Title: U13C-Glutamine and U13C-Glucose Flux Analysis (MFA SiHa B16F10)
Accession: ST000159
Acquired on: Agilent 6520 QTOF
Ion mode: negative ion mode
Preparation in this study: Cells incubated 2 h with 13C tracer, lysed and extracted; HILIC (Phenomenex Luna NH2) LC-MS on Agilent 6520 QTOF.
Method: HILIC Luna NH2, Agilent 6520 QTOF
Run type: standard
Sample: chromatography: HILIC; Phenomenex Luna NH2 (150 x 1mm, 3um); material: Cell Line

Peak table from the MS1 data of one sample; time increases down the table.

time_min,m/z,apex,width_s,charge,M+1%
19.53,563.500,8.0e2,9,-,-
19.53,838.115,7.6e2,4,-,-
19.55,530.024,2.1e3,28,-,-
19.55,211.000,1.4e3,39,-,-
19.55,551.005,1.4e3,31,2,85
19.55,425.048,1.0e3,9,-,-
19.55,357.088,1.0e3,14,-,-
19.55,575.084,1.0e3,27,-,-
19.55,442.543,1.0e3,13,-,-
19.55,423.273,9.9e2,58,-,-
19.55,337.018,9.9e2,7,-,-
19.55,459.927,9.4e2,9,-,-
19.55,361.968,9.0e2,13,-,-
19.55,589.493,8.5e2,12,-,-
19.56,503.009,2.1e3,20,2,74
19.56,491.036,1.9e3,27,-,-
19.56,524.515,1.3e3,12,-,-
19.56,485.524,1.1e3,34,-,-
19.56,691.976,1.1e3,58,-,-
19.56,376.860,9.3e2,21,-,-
19.56,254.694,9.2e2,9,-,-
19.58,536.896,1.7e3,25,-,-
19.58,494.530,1.3e3,24,-,-
19.58,418.922,1.2e3,6,-,-
19.58,502.922,1.1e3,20,-,-
19.58,674.063,1.0e3,17,-,-
19.58,241.010,1.0e3,17,-,-
19.58,514.946,9.6e2,13,-,-
19.58,336.523,9.4e2,9,-,-
19.58,376.940,8.8e2,11,-,-
19.58,1006.028,8.1e2,19,-,-
19.58,277.119,7.9e2,11,-,-
19.58,824.102,7.7e2,14,-,-
19.58,396.048,7.6e2,9,-,-
19.60,96.970,1.8e3,27,-,-
19.60,463.521,1.3e3,15,-,-
19.60,459.921,1.3e3,16,-,-
19.60,246.962,1.1e3,10,-,-
19.60,138.980,9.9e2,22,-,-
19.60,533.518,8.1e2,17,-,-
19.61,288.957,2.0e3,56,-,-
19.61,521.522,1.3e3,32,-,-
19.61,559.510,1.3e3,24,-,-
19.61,290.968,9.9e2,10,-,-
19.61,412.532,9.7e2,6,-,-
19.61,168.987,7.7e2,17,-,-
19.61,794.084,7.6e2,19,-,-
19.63,438.954,1.4e3,20,-,-
19.63,402.550,1.2e3,20,-,-
19.63,320.027,1.1e3,8,-,-
19.63,929.054,1.1e3,17,-,-
19.63,361.976,9.6e2,11,-,-
19.63,482.531,8.8e2,28,-,-
19.63,233.048,7.9e2,13,-,-
19.63,211.073,7.8e2,19,-,-
19.65,440.893,1.6e3,9,-,-
19.65,761.079,1.3e3,18,-,-
19.65,457.836,8.7e2,12,-,-
19.65,687.020,8.4e2,20,-,-
19.65,293.994,8.0e2,19,-,-
19.66,440.886,1.9e3,16,-,-
19.66,424.954,1.4e3,20,-,-
19.66,362.939,1.4e3,7,-,-
19.66,460.922,1.1e3,19,-,-
19.66,495.508,1.1e3,15,-,-
19.66,254.945,1.0e3,10,-,-
19.66,779.107,9.1e2,11,-,-
19.66,344.031,8.7e2,9,-,-
19.68,304.920,1.5e3,45,-,-
19.68,792.101,1.4e3,27,-,-
19.68,513.012,1.1e3,12,-,-
19.68,243.483,9.4e2,6,-,-
19.70,395.548,1.7e3,23,-,-
19.70,476.929,1.3e3,25,-,-
19.70,259.921,1.3e3,46,-,-
19.70,396.537,1.2e3,26,-,-
19.70,762.090,1.1e3,23,-,-
19.70,814.091,9.8e2,10,-,-
19.70,389.536,9.3e2,12,-,-
19.70,252.923,8.8e2,35,-,-
19.70,522.017,8.7e2,20,-,-
19.70,486.007,8.2e2,14,-,-
19.70,750.132,8.2e2,5,-,-
19.70,367.085,8.0e2,9,-,-
19.71,780.046,1.0e3,12,-,-
19.71,464.998,9.1e2,19,-,-
19.73,320.022,1.9e3,12,-,-
19.73,264.005,1.4e3,17,-,-
19.73,352.918,1.3e3,20,-,-
19.73,362.935,1.3e3,8,-,-
19.73,800.073,1.3e3,26,-,-
19.73,315.025,1.2e3,8,-,-
19.73,271.093,8.7e2,11,-,-
19.75,381.055,1.6e3,12,-,-
19.75,365.940,1.2e3,36,-,-
19.75,522.907,8.7e2,8,-,-
19.75,466.021,8.6e2,17,-,-
19.75,581.372,8.0e2,12,-,-
19.76,818.066,1.1e3,25,-,-
19.76,387.723,1.0e3,14,-,-
